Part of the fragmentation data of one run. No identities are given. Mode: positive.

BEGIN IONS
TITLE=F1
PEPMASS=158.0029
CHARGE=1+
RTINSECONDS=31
78.9976 213
97.0080 605
106.9923 903
125.0026 999
158.0027 29
END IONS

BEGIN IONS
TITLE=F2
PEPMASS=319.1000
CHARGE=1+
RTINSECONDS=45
83.0498 53
85.0287 42
93.0701 31
95.0496 33
105.0704 30
111.0443 49
112.0760 36
119.0856 27
128.0707 48
143.0854 22
147.0795 23
155.0854 28
157.1003 27
171.1169 41
173.0415 29
173.0934 33
180.1006 25
185.0960 47
187.0573 37
189.0910 23
199.1121 37
201.0736 31
213.0901 25
213.1275 32
215.0885 39
227.1064 24
255.1390 29
259.1328 26
283.1317 54
287.0741 72
287.1258 25
301.0867 42
301.1151 39
301.1434 78
301.1786 30
319.0989 999
END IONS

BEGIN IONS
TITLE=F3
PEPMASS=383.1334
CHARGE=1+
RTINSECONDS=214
109.0651 318
157.1011 332
173.0962 326
175.0755 304
185.0960 336
189.0909 332
199.1119 286
201.0909 318
203.1062 363
213.0920 300
215.1066 453
217.0858 373
227.1067 421
229.1221 392
231.1009 555
245.1165 364
255.1019 422
257.1175 342
259.0963 471
273.1125 764
283.0965 284
291.1236 410
301.1073 704
301.1435 367
305.1045 336
319.1196 893
329.1016 434
337.1328 575
347.1144 719
348.1095 385
348.1470 311
351.1189 295
365.1255 999
365.1678 296
366.1158 500
366.1644 368
END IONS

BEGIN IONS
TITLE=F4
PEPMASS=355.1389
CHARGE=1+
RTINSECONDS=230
109.0651 396
119.0857 350
128.0708 432
145.1015 440
157.1008 392
159.0808 423
159.1167 484
161.0961 501
173.0964 450
175.0754 406
185.0961 358
189.0909 448
191.1068 381
201.0915 382
201.1273 407
203.1067 621
213.0906 383
217.0857 467
217.1223 448
227.1066 500
229.1216 536
231.1010 645
245.0795 363
245.1167 769
259.0954 416
263.0906 375
263.1268 357
273.1125 849
277.1095 355
291.1239 999
301.1078 456
309.1357 528
319.1191 835
320.1165 448
337.1320 962
338.1258 686
END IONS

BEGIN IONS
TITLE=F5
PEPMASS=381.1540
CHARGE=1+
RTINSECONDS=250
157.1011 425
159.0806 349
173.0964 441
185.0960 404
187.1121 378
189.0907 364
197.0961 370
199.1119 375
201.0909 520
211.1120 448
213.0914 321
215.1066 431
227.1070 357
229.0862 322
229.1221 594
239.1072 392
243.1006 398
253.1225 377
257.1168 537
271.0970 392
271.1332 605
275.1289 326
289.1399 339
299.0917 334
299.1284 821
303.1253 357
317.1030 554
317.1394 958
327.1230 421
335.1138 347
335.1519 428
345.1349 851
346.1323 323
363.1089 381
363.1481 999
364.1398 431
END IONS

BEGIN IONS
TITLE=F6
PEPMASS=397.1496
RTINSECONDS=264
109.0651 348
145.1012 336
147.0806 354
157.1014 417
159.0805 345
171.1171 348
173.0961 399
185.0964 351
189.0910 417
199.1118 362
203.1071 425
213.0912 379
215.1060 391
227.1068 602
229.1222 392
231.1010 367
241.1225 458
245.1167 488
255.1020 376
259.0962 370
269.1177 517
271.1331 357
273.1125 458
287.1281 699
297.1124 376
301.1075 385
315.1229 833
319.1195 373
333.1343 831
343.1180 411
351.1453 532
361.1295 823
362.1257 490
379.1383 893
380.1337 470
397.1459 999
END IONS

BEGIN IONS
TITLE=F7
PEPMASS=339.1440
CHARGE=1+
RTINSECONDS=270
105.0702 330
109.0650 332
119.0858 368
143.0855 337
145.1012 496
147.0806 435
157.1012 483
159.0803 339
159.1169 469
161.0961 384
163.0754 336
173.0959 489
177.0907 351
187.1118 626
189.0910 351
191.1064 348
201.0911 480
203.1066 393
215.1067 659
219.1004 349
229.1222 753
231.1376 372
233.1167 547
247.0944 353
247.1326 413
257.1172 729
261.1129 465
275.0923 341
275.1280 999
285.1125 350
293.1027 335
293.1395 614
303.1234 862
321.1354 999
322.1308 452
339.1478 877
END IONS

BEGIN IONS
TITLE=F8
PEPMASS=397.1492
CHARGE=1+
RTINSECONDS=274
95.0497 388
109.0649 478
145.1015 366
157.1012 367
159.0802 371
173.0960 455
185.0960 413
199.1117 453
203.1063 386
213.0913 431
215.1070 417
227.1069 613
229.1222 507
231.1015 425
241.1225 494
243.1381 451
245.1167 507
269.1175 528
271.1328 376
273.1127 610
287.1276 641
291.1231 382
301.1074 382
305.1388 394
315.1227 964
315.1588 456
319.1186 463
333.1333 999
343.1168 383
351.1439 459
361.1283 806
362.1258 517
362.1704 371
379.1408 866
380.1322 453
397.1434 835
END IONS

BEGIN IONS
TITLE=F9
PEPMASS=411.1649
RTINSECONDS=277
83.0498 394
95.0497 401
109.0653 421
119.0859 387
157.1010 534
159.0808 382
199.1117 394
213.1275 380
215.1072 403
227.1070 495
231.1012 366
241.1222 574
243.1012 369
255.1016 368
255.1380 437
259.1321 422
269.1170 365
273.1129 421
283.1329 534
287.1284 702
301.1077 386
301.1437 647
311.1276 382
315.1232 360
329.1390 999
333.1352 460
347.1123 422
347.1495 766
348.1487 361
357.1335 558
365.1647 432
375.1441 842
376.1455 611
393.1566 915
394.1522 648
411.1619 639
END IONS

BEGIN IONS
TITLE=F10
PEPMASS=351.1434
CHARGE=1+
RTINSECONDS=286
107.0859 258
143.0857 265
145.1010 313
157.1010 363
159.0802 260
159.1169 309
161.0959 302
171.1167 346
173.0960 366
185.0963 310
187.1116 261
189.0914 290
199.1116 397
201.0914 251
201.1275 245
203.1066 289
213.1271 301
215.1068 279
217.1216 372
227.1064 489
229.1221 275
231.1008 249
241.1223 574
243.1378 348
245.1166 533
259.1334 489
269.1175 487
273.1133 314
287.1283 901
291.1238 288
305.1394 589
315.1231 496
315.1600 301
333.1351 860
333.1721 277
351.1472 999
END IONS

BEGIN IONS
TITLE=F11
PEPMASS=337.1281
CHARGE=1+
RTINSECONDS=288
81.0705 415
93.0704 474
107.0860 450
119.0858 476
133.1014 423
145.1012 431
157.1013 641
159.1170 463
161.0960 481
171.1170 541
173.0961 475
173.1325 494
175.1118 438
185.0962 530
185.1322 401
187.1120 450
189.0908 424
199.1119 605
203.1063 528
213.0912 523
213.1273 518
217.1220 582
227.1068 607
229.1223 561
231.1010 646
231.1373 554
245.1159 764
255.1381 499
259.1319 423
273.1126 999
273.1485 829
291.1234 865
301.1081 475
301.1437 699
319.1187 920
319.1560 979
END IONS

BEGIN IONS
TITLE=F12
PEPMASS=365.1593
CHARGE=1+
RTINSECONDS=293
109.0651 289
119.0859 293
145.1014 281
157.1013 347
159.1167 285
171.1171 378
173.0962 300
183.1163 278
185.0964 313
187.1118 283
199.1121 342
213.0907 305
213.1269 333
215.1063 322
227.1069 421
229.1221 337
241.1219 479
245.1167 313
255.1009 280
255.1380 566
257.1532 302
259.1337 334
273.1128 332
273.1490 392
283.1330 540
287.1285 317
301.1076 426
301.1437 846
311.1281 289
319.1180 357
319.1555 506
329.1393 619
347.1120 430
347.1508 843
348.1456 265
365.1630 999
END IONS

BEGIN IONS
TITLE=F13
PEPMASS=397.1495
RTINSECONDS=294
109.0650 561
119.0860 503
135.0809 514
157.1011 522
171.1169 580
173.0961 548
189.0911 535
199.1119 506
203.1065 519
215.1065 541
227.1068 693
229.1221 592
231.1012 586
241.1221 690
243.1384 509
245.1170 655
255.1011 584
259.1332 541
273.1125 759
287.1283 778
291.1229 501
301.1067 494
315.1229 838
315.1589 617
319.1186 519
333.1335 961
333.1699 512
343.1531 499
351.1449 504
361.1231 690
361.1686 563
362.1260 652
379.1345 999
379.1844 505
380.1326 580
397.1479 615
END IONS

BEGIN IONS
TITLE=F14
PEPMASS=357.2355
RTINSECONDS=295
89.0603 968
105.0702 366
109.0649 372
119.0856 427
123.0807 362
133.0860 458
133.1013 421
135.0804 484
145.1013 382
157.1010 378
159.1167 400
161.0962 412
173.0964 415
177.0911 350
187.1118 386
189.0901 335
201.0915 357
203.1066 372
205.1224 394
215.1063 518
217.1223 334
219.1014 407
229.1221 432
233.1165 596
247.1328 524
261.1122 566
275.1279 634
276.1308 522
279.1230 384
293.1391 640
294.1405 427
304.1260 561
321.1331 598
322.1357 999
339.1436 375
340.1452 706
END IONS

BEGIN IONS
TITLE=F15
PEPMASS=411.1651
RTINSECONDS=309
81.0341 542
83.0498 418
107.0858 456
109.0651 533
119.0858 496
127.0392 456
135.0806 479
145.1011 441
171.1166 481
173.0958 442
177.0047 778
203.1062 400
215.1061 501
227.1067 535
229.1222 497
241.1230 603
245.1166 411
255.1380 408
269.1178 601
283.1332 465
287.1283 650
301.1441 740
315.1234 554
329.1386 999
330.1407 441
333.1344 484
347.1486 956
348.1508 452
351.1438 432
357.1329 536
365.1599 449
375.1449 813
376.1426 752
393.1528 971
394.1526 757
411.1610 803
END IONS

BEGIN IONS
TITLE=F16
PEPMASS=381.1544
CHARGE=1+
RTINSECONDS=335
95.0497 390
105.0703 400
107.0857 391
119.0858 455
145.1011 532
157.1009 525
159.0806 406
159.1169 405
171.1166 589
173.0961 494
187.1118 436
197.1325 386
213.1275 422
215.1067 618
227.1430 387
229.1224 639
243.1376 508
253.1222 426
257.1172 703
257.1537 427
271.1329 826
275.1277 432
285.1485 411
289.1438 594
299.1280 647
299.1642 601
303.1229 553
317.1384 999
317.1742 482
335.1490 674
345.1328 713
345.1705 696
363.1436 975
363.1809 538
363.2625 432
381.1507 962
END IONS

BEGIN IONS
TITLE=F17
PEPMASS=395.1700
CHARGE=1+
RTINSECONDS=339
95.0495 355
105.0702 367
109.0652 372
123.0807 338
145.1014 357
157.1012 407
171.1166 404
173.0960 396
177.0909 376
187.1120 361
197.1329 343
211.1123 381
215.1072 399
225.1278 343
229.1219 380
243.1378 514
253.1220 382
257.1170 382
267.1382 344
271.1335 675
285.1128 339
285.1490 661
289.1441 374
295.1332 358
299.1286 419
303.1595 463
313.1437 715
317.1391 468
331.1547 878
341.1385 391
349.1652 421
359.1493 808
360.1494 390
377.1592 999
378.1590 434
395.1685 746
END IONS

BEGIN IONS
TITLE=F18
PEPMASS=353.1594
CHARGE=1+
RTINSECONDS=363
107.0860 349
109.0652 358
119.0858 385
133.1010 301
145.1012 334
149.0961 310
157.1010 364
159.0803 303
159.1169 452
161.0962 371
171.1169 337
173.0962 395
175.1116 294
187.1115 469
189.0910 290
201.0907 334
201.1274 372
203.1065 288
215.1070 442
229.1223 587
233.1164 327
243.1377 544
245.1534 326
247.1324 438
257.1170 437
261.1482 416
271.1331 569
275.1278 537
289.1438 841
307.1540 560
317.1385 614
317.1750 371
318.1404 301
335.1478 999
336.1509 485
353.1570 615
END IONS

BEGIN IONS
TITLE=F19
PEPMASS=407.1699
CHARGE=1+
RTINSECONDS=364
93.0704 196
105.0702 234
107.0860 220
109.0652 248
119.0858 259
131.0856 202
133.1012 215
135.0806 227
145.1009 205
157.1012 235
159.1171 191
171.1168 208
173.0962 233
187.1114 191
199.1113 212
227.1433 230
241.1223 231
255.1382 305
269.1183 217
283.1328 302
297.1488 300
301.1440 240
311.1275 253
315.1589 321
325.1436 350
325.1811 191
329.1391 258
343.1544 461
343.1911 222
353.1740 187
361.1648 406
371.1452 352
371.1901 261
389.1544 522
389.1974 290
407.1685 999
END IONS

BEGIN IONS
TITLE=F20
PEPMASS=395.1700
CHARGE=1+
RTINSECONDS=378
93.0704 567
95.0495 503
105.0702 618
107.0858 458
109.0651 404
119.0856 662
121.1013 699
123.0806 459
133.1014 453
145.1011 453
149.0960 512
157.1010 479
159.0806 421
159.1169 442
161.0962 438
171.1171 431
173.0960 443
215.1072 503
225.1278 458
229.1216 475
243.1378 554
257.1164 430
271.1328 592
285.1483 571
289.1437 427
299.1280 520
303.1588 435
313.1435 575
317.1385 539
331.1536 805
349.1638 554
359.1485 805
360.1492 402
377.1576 999
378.1584 424
395.1679 969
END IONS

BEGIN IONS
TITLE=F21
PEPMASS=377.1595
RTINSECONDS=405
81.0704 262
105.0703 292
107.0859 371
109.0652 306
119.0858 324
121.1015 239
131.0858 247
133.1013 253
145.1012 277
147.0806 248
157.1011 243
159.1172 297
169.1013 241
171.1168 258
173.0961 273
183.1168 247
197.1324 302
211.1124 306
225.1275 254
229.1218 267
239.1434 264
243.1378 287
253.1224 251
267.1383 241
271.1332 297
271.1674 247
285.1485 334
299.1279 278
313.1434 386
313.1794 452
331.1538 398
341.1743 390
345.2179 389
359.1478 528
359.1855 526
377.1576 999
END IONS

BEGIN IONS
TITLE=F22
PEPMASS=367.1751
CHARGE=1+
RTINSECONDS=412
83.0498 371
95.0860 403
105.0703 371
107.0860 580
109.0651 448
119.0856 466
121.1014 410
133.1011 447
145.1013 424
149.0963 385
151.0752 644
157.1013 436
159.1168 428
161.0959 422
173.0963 475
187.1112 365
189.1273 389
201.0908 367
203.1062 398
229.1231 467
243.1380 606
257.1540 387
261.1494 402
271.1331 448
285.1490 541
289.1435 469
303.1595 999
304.1620 374
307.1530 373
321.1678 495
331.1537 691
331.1913 374
332.1567 452
349.1642 615
350.1671 665
367.1731 546
END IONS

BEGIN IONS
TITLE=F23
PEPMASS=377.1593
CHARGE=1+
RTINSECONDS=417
93.0704 225
95.0496 264
95.0860 233
107.0861 280
109.0652 336
119.0858 341
145.1012 264
149.0961 229
157.1008 293
159.0802 246
159.1169 265
161.0961 225
171.1169 303
183.1161 243
203.1071 222
211.1117 269
239.1431 254
257.1542 229
267.1386 278
271.1352 307
271.1677 311
281.1540 240
285.1491 271
295.1694 253
299.1282 403
299.1648 282
313.1435 374
313.1803 403
317.1385 264
331.1542 353
331.1906 237
341.1379 264
341.1751 388
359.1490 797
359.1864 597
377.1579 999
END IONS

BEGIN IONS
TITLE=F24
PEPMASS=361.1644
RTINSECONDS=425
81.0705 127
93.0704 148
95.0497 115
95.0858 127
107.0857 141
109.0651 145
119.0857 138
121.0647 120
123.0807 135
131.0857 127
133.1011 135
135.0804 134
145.1013 154
157.1013 128
169.1006 138
171.1165 144
173.0962 117
183.1167 136
185.0965 124
187.1112 125
195.1172 140
211.1127 127
213.1279 140
215.1060 122
241.1230 147
255.1379 194
269.1540 266
283.1329 124
297.1486 325
297.1846 136
301.1436 119
315.1591 314
325.1434 189
343.1535 370
343.1914 246
361.1633 999
END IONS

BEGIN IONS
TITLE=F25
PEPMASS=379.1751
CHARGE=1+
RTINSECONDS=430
81.0705 356
93.0703 415
95.0860 356
105.0703 352
107.0858 512
109.0651 444
119.0856 483
131.0853 400
133.1010 424
145.1012 467
157.1011 407
161.0957 375
171.1171 400
173.0960 432
185.1327 350
209.1329 341
213.1277 372
227.1429 356
241.1223 420
255.1380 474
269.1540 362
273.1485 445
283.1329 425
287.1643 428
297.1488 378
301.1436 582
315.1590 674
315.1956 356
319.1539 516
333.1694 553
343.1534 560
343.1913 363
361.1637 708
361.2017 405
362.1656 371
379.1718 999
END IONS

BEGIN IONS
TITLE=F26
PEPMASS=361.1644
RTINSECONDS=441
95.0495 176
95.0860 162
105.0704 185
107.0859 249
119.0859 209
123.0807 159
133.1014 201
145.1012 220
157.1015 228
159.0805 172
159.1168 177
161.0963 179
169.1009 160
171.1170 197
183.1167 169
185.1324 167
195.1174 177
197.1328 170
209.1332 174
213.1272 161
227.1440 157
241.1223 162
251.1432 183
255.1378 259
269.1544 274
283.1331 230
283.1700 187
297.1490 302
297.1852 202
301.1430 171
315.1597 497
315.1956 161
325.1439 215
343.1537 523
343.1916 375
361.1633 999
END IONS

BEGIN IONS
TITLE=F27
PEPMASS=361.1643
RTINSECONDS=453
93.0702 152
95.0496 175
105.0703 178
107.0858 245
119.0856 218
121.1014 163
123.0807 171
133.1011 221
145.1013 205
157.1012 219
159.1170 200
171.1167 177
173.0960 171
183.1166 166
185.1324 153
187.1114 176
195.1167 156
199.1116 206
209.1327 192
213.1268 169
227.1424 174
237.1277 182
241.1217 215
255.1376 246
269.1537 287
283.1333 220
283.1692 175
297.1485 327
297.1848 191
301.1437 190
315.1591 362
325.1424 155
325.1801 168
343.1538 361
343.1910 308
361.1631 999
END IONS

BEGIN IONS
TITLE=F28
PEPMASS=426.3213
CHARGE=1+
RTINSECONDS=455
81.0705 149
88.0399 97
93.0703 136
95.0497 97
95.0860 219
105.0704 156
107.0860 177
109.0652 115
109.1015 225
119.0856 114
121.1015 155
123.0807 102
123.1169 93
133.1011 140
135.0807 99
135.1170 95
137.0960 224
145.1014 93
163.1118 151
170.1177 292
285.1505 103
313.1451 92
327.1605 95
331.1559 119
345.1718 174
346.3101 148
359.1505 115
363.1821 148
373.1595 131
373.2049 153
377.1574 126
390.3015 123
391.1707 295
391.2218 175
409.1839 211
426.3217 999
END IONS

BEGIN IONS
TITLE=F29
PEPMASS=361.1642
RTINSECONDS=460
81.0705 216
93.0704 226
105.0704 196
107.0857 269
109.0652 192
119.0860 241
131.0856 204
133.1010 234
145.1012 279
157.1010 219
159.1170 212
169.1007 214
171.1170 233
173.0963 202
173.1323 192
185.1325 211
197.1325 223
209.1324 262
213.1275 209
227.1424 224
237.1273 192
241.1225 218
255.1379 310
269.1538 291
283.1332 233
283.1695 191
297.1486 360
297.1849 254
301.1438 206
315.1588 417
315.1961 249
325.1428 250
325.1807 290
343.1534 516
343.1909 434
361.1628 999
END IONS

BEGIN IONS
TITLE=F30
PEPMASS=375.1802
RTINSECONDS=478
81.0704 229
93.0703 198
95.0496 160
95.0860 196
105.0704 199
107.0860 238
109.0648 196
109.1016 162
119.0857 248
121.1013 186
133.1013 232
143.0857 197
145.1009 234
147.0805 182
149.0961 197
157.1012 179
159.0802 169
159.1171 221
171.1168 192
173.0959 174
185.1321 159
209.1328 184
223.1486 198
251.1433 162
269.1538 190
283.1690 266
297.1488 165
311.1644 267
311.2014 214
315.1596 188
329.1754 262
339.1583 219
339.1959 207
357.1687 357
357.2060 281
375.1786 999
END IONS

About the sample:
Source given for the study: environmental samples
Instrument: Q Exactive
Preparation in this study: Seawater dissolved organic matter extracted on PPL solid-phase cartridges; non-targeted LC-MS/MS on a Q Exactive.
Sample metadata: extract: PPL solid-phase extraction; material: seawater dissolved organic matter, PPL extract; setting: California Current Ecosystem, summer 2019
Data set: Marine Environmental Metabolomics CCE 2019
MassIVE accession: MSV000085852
